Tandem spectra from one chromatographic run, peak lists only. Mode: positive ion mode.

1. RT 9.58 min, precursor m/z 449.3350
149.0231 100.0, 391.2817 12.1, 167.0332 10.3, 59.0623 6.5, 279.1588 4.9
191.0694 3.4, 209.0814 2.5, 121.0275 1.5, 449.3344 1.4

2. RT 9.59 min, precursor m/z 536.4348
478.3867 100.0, 536.4367 42.3, 492.4012 39.4, 149.0244 33.1, 391.2803 33.0
167.0331 12.9, 209.0779 10.9, 279.1609 10.3, 157.0992 10.1, 476.8701 9.6

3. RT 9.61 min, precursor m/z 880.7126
880.7075 100.0, 786.5941 83.3, 769.6227 53.4, 808.5729 45.6, 822.6560 41.9
184.0716 22.6, 808.7234 19.8, 822.7375 7.4, 577.5121 6.9, 779.6273 4.4

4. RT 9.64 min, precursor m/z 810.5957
810.5914 100.0, 764.6671 61.7, 805.6891 59.4, 805.6220 29.6, 575.4993 28.4
467.4041 25.4, 184.0721 23.6, 776.6702 20.6, 491.4053 19.2, 465.3907 11.2

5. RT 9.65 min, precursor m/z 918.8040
916.7379 100.0, 918.7957 62.1, 883.7664 26.0, 617.5095 23.5, 603.5292 15.8
597.4825 14.1, 599.4986 13.6, 910.7441 12.1, 890.7460 12.0, 601.5151 11.8

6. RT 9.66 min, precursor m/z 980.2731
980.2689 100.0, 963.7221 10.4, 429.0872 9.2, 503.1051 7.9, 940.7321 6.6
355.0687 5.6, 916.7332 4.3, 299.0608 4.1, 918.7924 4.0, 883.7645 1.8

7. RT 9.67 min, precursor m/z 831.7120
795.6411 100.0, 831.7084 26.2, 800.6690 14.8, 577.5151 8.4, 59.0630 5.2
527.4020 3.4, 184.0720 2.1, 501.3918 2.0

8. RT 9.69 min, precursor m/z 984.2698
984.2695 100.0, 871.6738 49.4, 845.6555 25.8, 874.6795 11.7, 840.6995 10.9
874.7536 7.0, 431.0856 3.5, 505.1025 3.2, 357.0678 2.4, 430.0870 2.3

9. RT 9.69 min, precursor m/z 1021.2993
984.2686 100.0, 1021.2969 63.3, 871.6725 21.1, 845.6582 8.1, 59.0628 5.8
840.7025 4.3, 431.0854 3.9, 505.1044 3.4, 874.6896 2.8, 299.0587 2.6

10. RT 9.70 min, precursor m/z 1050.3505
1021.2964 100.0, 984.2679 74.2, 1050.3499 20.8, 871.6783 12.2, 88.1132 7.2
1021.7692 7.1, 845.6559 7.0, 840.6989 3.6, 1021.8555 2.7, 874.6893 2.3

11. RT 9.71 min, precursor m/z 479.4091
88.1133 100.0, 130.1584 30.8, 89.1166 22.4

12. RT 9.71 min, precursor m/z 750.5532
369.3508 100.0, 479.3893 17.8, 297.2427 14.8, 750.5548 11.7, 682.6115 11.2
665.6085 7.0, 665.5762 5.6, 88.1133 5.4, 203.1797 5.0, 147.1156 4.9

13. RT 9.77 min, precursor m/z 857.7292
842.7185 100.0, 545.4540 87.0, 547.4694 72.9, 857.7263 63.7, 597.4842 49.5
825.6918 27.0, 599.4988 25.6, 571.4688 23.4, 59.0633 8.1, 543.4380 7.6

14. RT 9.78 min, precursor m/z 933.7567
897.6888 100.0, 900.7032 91.7, 933.7621 57.7, 886.7413 16.6, 575.4987 13.2
59.0628 8.0, 901.2311 6.1, 869.7161 3.6, 848.6724 3.4, 900.6039 2.0

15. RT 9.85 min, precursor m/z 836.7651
836.7610 100.0, 824.6754 46.6, 771.6423 38.4, 804.7018 34.9, 88.1134 34.8
577.5155 16.4, 549.4854 6.1, 824.7562 4.8, 507.4353 4.7, 781.6902 3.8

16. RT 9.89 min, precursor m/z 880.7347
880.7303 100.0, 833.7305 94.2, 830.7195 52.8, 818.7195 21.4, 573.4833 10.1
521.4537 9.4, 601.5148 9.0, 561.4838 8.5, 547.4673 8.3, 559.4680 8.1

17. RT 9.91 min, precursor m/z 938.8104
923.7057 100.0, 935.7760 88.2, 938.8044 77.2, 923.7767 40.1, 922.7742 29.9
88.1135 17.7, 912.7635 11.3, 601.5175 6.0, 627.5309 4.4, 909.7551 3.8

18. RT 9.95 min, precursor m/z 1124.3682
900.7053 100.0, 1095.3129 53.8, 1124.3633 16.4, 88.1132 4.8, 589.5179 1.0

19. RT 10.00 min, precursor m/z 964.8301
918.7486 100.0, 964.8210 73.8, 573.4841 13.1, 88.1130 11.0, 597.4821 7.7
901.7227 6.3, 599.4992 6.1, 876.7064 4.9, 575.4994 4.8, 623.4977 4.3

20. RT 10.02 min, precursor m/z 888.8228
577.5159 100.0, 871.7291 15.9, 885.6658 14.8, 885.7548 14.1, 573.4842 10.4
88.1139 6.9, 575.4999 6.8, 599.4993 6.2, 601.5142 3.8, 615.4930 3.4

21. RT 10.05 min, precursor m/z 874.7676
874.7642 100.0, 806.7202 57.0, 509.4538 14.1, 561.4855 10.2, 547.4687 10.1
857.7297 9.8, 575.4950 9.5, 577.5032 7.8, 576.4975 7.3, 533.4540 5.7

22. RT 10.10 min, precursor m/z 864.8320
88.1136 100.0, 577.5151 94.4, 605.5460 13.8, 549.4828 10.1, 551.4991 7.8
847.7304 5.6, 591.4943 4.4, 862.0231 4.4, 575.4995 3.9, 197.0798 3.6

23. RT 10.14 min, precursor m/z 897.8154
600.5021 100.0, 880.7404 99.6, 599.4997 61.4, 602.5184 56.9, 598.4883 49.3
601.5163 30.3, 597.4850 24.5, 576.5042 23.1, 575.5007 12.4, 624.5033 11.6

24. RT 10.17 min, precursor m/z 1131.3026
1131.3076 100.0, 1128.3092 88.4, 429.0853 12.8, 966.8372 9.9, 355.0678 9.6
901.7181 6.9, 299.0598 4.1, 503.1049 3.5, 239.0936 3.1, 430.0877 3.0

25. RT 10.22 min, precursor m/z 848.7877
575.4929 100.0, 551.4915 98.0, 550.4881 95.3, 549.4794 77.1, 574.4886 69.3
577.5069 67.8, 576.5032 54.9, 603.5226 54.4, 548.4728 45.8, 825.6880 40.9

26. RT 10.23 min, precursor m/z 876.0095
575.4974 100.0, 577.5078 70.3, 601.5095 57.4, 578.5104 48.2, 599.4982 47.3
576.5024 43.5, 858.7487 38.6, 602.5117 34.7, 573.4826 20.8, 600.5041 14.8

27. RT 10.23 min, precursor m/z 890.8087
884.7606 100.0, 890.8054 90.2, 887.7736 71.5, 875.7661 34.7, 88.1132 26.9
587.4964 19.1, 577.5109 17.4, 867.7364 13.4, 579.5295 12.1, 599.4946 11.2

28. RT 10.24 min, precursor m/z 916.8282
916.8237 100.0, 88.1133 30.1, 890.8030 26.3, 884.7609 20.1, 887.7726 16.9
603.5312 7.5, 605.5489 7.4, 875.7728 6.9, 577.5125 4.9, 579.5322 4.9

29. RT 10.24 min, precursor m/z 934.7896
916.8229 100.0, 930.8386 47.7, 934.7773 30.1, 890.8045 15.6, 884.7587 12.8
887.7748 11.7, 605.5455 11.5, 930.7529 10.2, 603.5287 6.4, 589.5145 6.3

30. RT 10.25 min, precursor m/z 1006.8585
946.7787 100.0, 992.8584 29.8, 916.8247 21.3, 1006.8715 18.8, 601.5147 14.1
934.7791 11.1, 625.5156 9.8, 930.8457 7.8, 102.1283 5.1, 649.5157 4.0

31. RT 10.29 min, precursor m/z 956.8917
102.1289 100.0, 922.7791 86.3, 601.5157 34.4, 575.5000 31.4, 577.5156 30.2
625.5147 21.9, 649.5150 20.8, 623.4979 19.1, 905.7523 16.5, 603.5292 12.6

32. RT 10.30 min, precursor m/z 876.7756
876.7825 100.0, 834.7489 25.9, 575.4999 13.5, 577.5077 12.9, 561.4849 11.5
537.4850 10.8, 578.5136 10.0, 603.5195 8.3, 576.5018 8.2, 602.5148 7.9

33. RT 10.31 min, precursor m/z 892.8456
876.7812 100.0, 577.5079 23.3, 88.1135 16.9, 578.5125 13.7, 602.5140 12.2
603.5211 11.9, 579.5179 11.8, 576.5009 11.3, 859.7499 8.1, 575.4974 6.5

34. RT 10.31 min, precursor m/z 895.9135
892.8266 100.0, 876.7808 46.8, 892.7375 25.6, 577.5138 17.5, 575.4982 7.0
603.5214 5.5, 579.5209 5.4, 576.5025 5.3, 578.5153 5.3, 602.5121 4.3

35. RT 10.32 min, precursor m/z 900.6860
601.5093 100.0, 603.5223 96.1, 883.7595 85.8, 602.5188 82.6, 600.5035 65.5
599.4987 21.3, 605.5377 21.1, 604.5347 19.5, 627.5220 11.6, 577.5087 9.8

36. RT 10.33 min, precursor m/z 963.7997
910.7772 100.0, 589.5146 20.7, 892.8430 19.6, 963.8057 17.7, 900.7850 7.3
893.7495 6.9, 623.4998 5.6, 613.5149 5.3, 611.4995 4.5, 612.6016 3.8

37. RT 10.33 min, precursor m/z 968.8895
88.1141 100.0, 910.7780 86.1, 963.8052 40.9, 892.8394 16.1, 589.5165 13.3
893.7519 7.3, 900.7888 6.6, 903.6924 5.6, 963.7203 4.1, 601.5125 4.0

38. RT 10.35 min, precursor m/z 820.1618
547.4674 100.0, 575.4944 89.4, 523.4685 77.9, 521.4520 61.1, 549.4843 31.6
523.4980 23.0, 577.5072 19.2, 603.5234 18.5, 521.4976 18.3, 551.5059 11.3

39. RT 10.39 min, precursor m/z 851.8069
577.5100 100.0, 578.5131 79.1, 551.4941 58.5, 552.4991 50.9, 827.7065 49.4
576.5051 38.8, 549.4858 29.6, 550.4897 28.6, 553.5081 28.3, 579.5237 24.3

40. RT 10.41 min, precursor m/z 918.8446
918.8433 100.0, 613.8902 41.5, 614.8942 33.7, 88.1137 18.3, 906.7549 11.7
886.7817 6.9, 906.8346 4.1, 612.8830 2.6, 589.5156 1.8, 615.8965 1.7

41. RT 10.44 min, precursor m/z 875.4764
601.5135 100.0, 575.4982 98.3, 577.5129 90.1, 602.5182 70.3, 576.5026 64.0
578.5173 55.6, 858.7587 28.3, 604.5328 13.5, 603.5322 11.6, 263.2365 6.0

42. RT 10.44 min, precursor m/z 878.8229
578.5180 100.0, 602.5193 94.7, 576.5036 90.4, 577.5143 65.6, 575.5005 57.5
601.5158 52.5, 604.5280 23.3, 579.5206 19.0, 603.5250 15.6, 580.5252 14.7

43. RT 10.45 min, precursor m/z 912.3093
879.7376 100.0, 912.3112 49.5, 889.7954 17.5, 608.8580 10.0, 609.8642 9.6
607.8520 9.2, 610.8717 5.5, 611.8762 4.6, 612.8828 3.0, 878.7918 2.6

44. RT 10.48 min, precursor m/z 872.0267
810.7504 100.0, 537.4864 77.1, 551.5023 36.5, 601.5162 35.9, 810.5958 23.0
565.5173 13.7, 523.4717 13.5, 184.0738 4.3, 509.4527 3.4, 579.5332 2.1

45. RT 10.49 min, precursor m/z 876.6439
577.5096 100.0, 603.5238 92.6, 602.5203 78.3, 576.5044 77.2, 578.5193 69.0
579.5226 66.9, 575.5010 27.8, 859.7623 24.3, 601.5173 23.2, 605.5388 10.2

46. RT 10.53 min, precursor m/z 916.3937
611.8774 100.0, 612.8841 87.9, 613.8892 30.9, 867.7371 20.8, 610.8705 7.1
836.7657 6.9, 614.8911 2.8, 563.5009 2.5, 537.4831 1.6, 913.4046 1.5

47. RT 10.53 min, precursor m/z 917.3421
917.3406 100.0, 612.8829 77.1, 613.8904 46.0, 611.8773 10.7, 614.8929 3.6
914.3989 0.9

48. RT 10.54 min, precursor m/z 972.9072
612.8839 100.0, 917.3436 71.0, 613.8903 56.5, 88.1133 8.1, 611.8768 8.1
614.8931 3.9, 102.1284 3.7, 116.1439 2.5, 89.1162 1.4

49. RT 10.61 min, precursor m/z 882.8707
577.5154 100.0, 551.4999 62.5, 549.4850 7.1, 600.5004 5.0, 605.5438 4.3
879.9242 3.8, 626.5161 3.4, 579.5312 3.1, 239.2367 2.9, 599.4980 2.8

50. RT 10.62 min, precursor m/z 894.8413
888.7953 100.0, 589.5151 42.9, 591.5302 28.3, 601.5153 26.3, 882.7568 15.4
894.8386 11.0, 603.5314 11.0, 870.8565 9.4, 615.5308 7.0, 871.7698 5.2

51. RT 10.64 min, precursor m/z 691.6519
370.3542 100.0, 369.3508 83.2, 161.1329 2.9, 674.5908 2.8, 147.1173 2.5
673.5853 2.4, 243.2107 1.8, 135.1173 1.7, 175.1484 1.4, 149.1323 1.2

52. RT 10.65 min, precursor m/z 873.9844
370.3528 100.0, 369.3500 64.3, 859.7654 31.7, 577.5121 23.4, 691.6164 21.9
603.5394 14.7, 579.5334 4.5, 575.4947 4.4, 601.5016 3.2, 161.1338 3.0

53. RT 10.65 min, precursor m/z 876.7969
577.5132 100.0, 603.5280 93.7, 876.7901 61.5, 575.4980 41.6, 579.5270 24.8
859.7675 21.6, 605.5375 12.8, 578.5280 12.0, 579.0826 10.2, 873.9849 8.0

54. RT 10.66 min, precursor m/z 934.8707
881.7502 100.0, 920.8558 94.5, 934.8713 61.2, 102.1293 19.6, 88.1141 3.1
599.4940 1.4, 603.5267 1.4, 920.7627 1.3, 577.5159 1.2

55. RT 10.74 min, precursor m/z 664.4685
649.5881 100.0, 369.3508 48.5, 361.3102 16.7, 373.3096 9.2, 387.3276 3.0
147.1166 2.2, 161.1307 2.0, 347.2940 2.0, 243.2106 1.9, 175.1501 1.9

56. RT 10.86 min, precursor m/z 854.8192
579.5321 100.0, 852.7968 65.2, 551.5012 56.4, 581.5383 49.7, 580.5354 40.9
553.5067 24.6, 552.5026 24.1, 607.5627 2.6, 239.2362 1.5, 609.5702 1.3

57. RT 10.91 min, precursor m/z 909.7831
909.7857 100.0, 605.5477 15.8, 603.5322 11.7, 607.5608 2.6, 904.8262 2.6
579.5324 2.3, 631.5621 2.0, 577.5168 1.2, 627.5295 0.9, 625.5151 0.8

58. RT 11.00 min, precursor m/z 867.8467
580.5327 100.0, 579.5294 82.8, 865.0284 2.1, 578.6766 1.9, 369.3496 1.7
253.2516 1.6

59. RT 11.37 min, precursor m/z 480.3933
88.1130 100.0, 449.3272 48.4, 89.1166 45.7, 480.3980 36.6, 449.3593 10.8
149.9701 7.1, 449.1992 6.5, 90.1183 6.1, 173.0801 4.5, 339.2860 3.8

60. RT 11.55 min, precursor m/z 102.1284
102.1287 100.0, 60.0470 33.2, 60.0835 29.0, 58.0675 2.4, 74.0984 1.1
57.0718 0.7

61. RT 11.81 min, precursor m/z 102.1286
102.1288 100.0, 60.0471 34.9, 60.0835 27.8, 58.0677 2.4, 74.0978 1.1
57.0715 0.7

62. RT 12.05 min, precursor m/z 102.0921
60.0471 100.0, 60.0835 79.0, 102.0919 45.0, 58.0675 7.2, 74.0981 3.1
57.0726 2.0, 53.0052 1.7

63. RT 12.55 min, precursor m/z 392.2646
149.0233 100.0, 150.0266 48.7, 167.0339 14.1, 168.0370 6.8, 280.1618 6.6
279.1588 3.2, 209.0803 3.0, 191.0700 2.6, 71.0872 2.6, 57.0725 2.2

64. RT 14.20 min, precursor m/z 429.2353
429.2370 100.0, 383.3305 21.3, 165.0896 13.0, 59.0627 1.9, 343.0329 1.4
178.9575 1.3, 283.0043 1.2, 128.9552 1.1, 88.1159 1.0, 142.0880 0.9

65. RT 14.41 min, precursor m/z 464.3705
464.3710 100.0, 74.0980 53.0, 149.0236 16.8, 171.1364 13.5, 88.1136 5.0
447.3533 2.9, 209.0846 2.7, 447.1152 1.9, 429.0816 1.9, 57.0731 1.4

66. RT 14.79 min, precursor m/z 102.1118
60.0471 100.0, 60.0835 96.7, 58.0677 8.2, 74.0981 3.7, 57.0728 2.4

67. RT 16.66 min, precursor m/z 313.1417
149.0229 100.0, 313.1451 27.5, 205.0856 25.7, 226.9875 23.9, 91.0558 16.5
144.9832 8.3, 209.0792 8.0, 296.1917 7.1, 191.0679 6.7, 62.9841 4.1

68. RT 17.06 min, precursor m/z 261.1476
158.0125 100.0, 177.0413 77.8, 219.0903 74.5, 195.0169 63.5, 201.0624 55.3
238.0653 55.1, 237.0615 55.0, 220.0903 45.8, 178.0449 43.3, 218.0760 38.4

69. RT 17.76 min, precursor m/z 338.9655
292.9857 100.0, 195.0176 87.6, 237.0633 82.6, 338.9669 69.6, 279.1098 52.8
335.0308 47.3, 177.0062 29.3, 274.9749 26.2, 279.0723 24.0, 278.9034 23.2

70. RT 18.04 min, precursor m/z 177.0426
134.9943 100.0, 98.9749 74.1, 56.9671 63.2, 177.0459 61.9, 116.9863 55.4
119.0901 43.2, 118.0836 27.8, 149.0208 22.7, 147.0930 16.9, 115.0546 15.0

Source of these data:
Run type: pooled QC
Data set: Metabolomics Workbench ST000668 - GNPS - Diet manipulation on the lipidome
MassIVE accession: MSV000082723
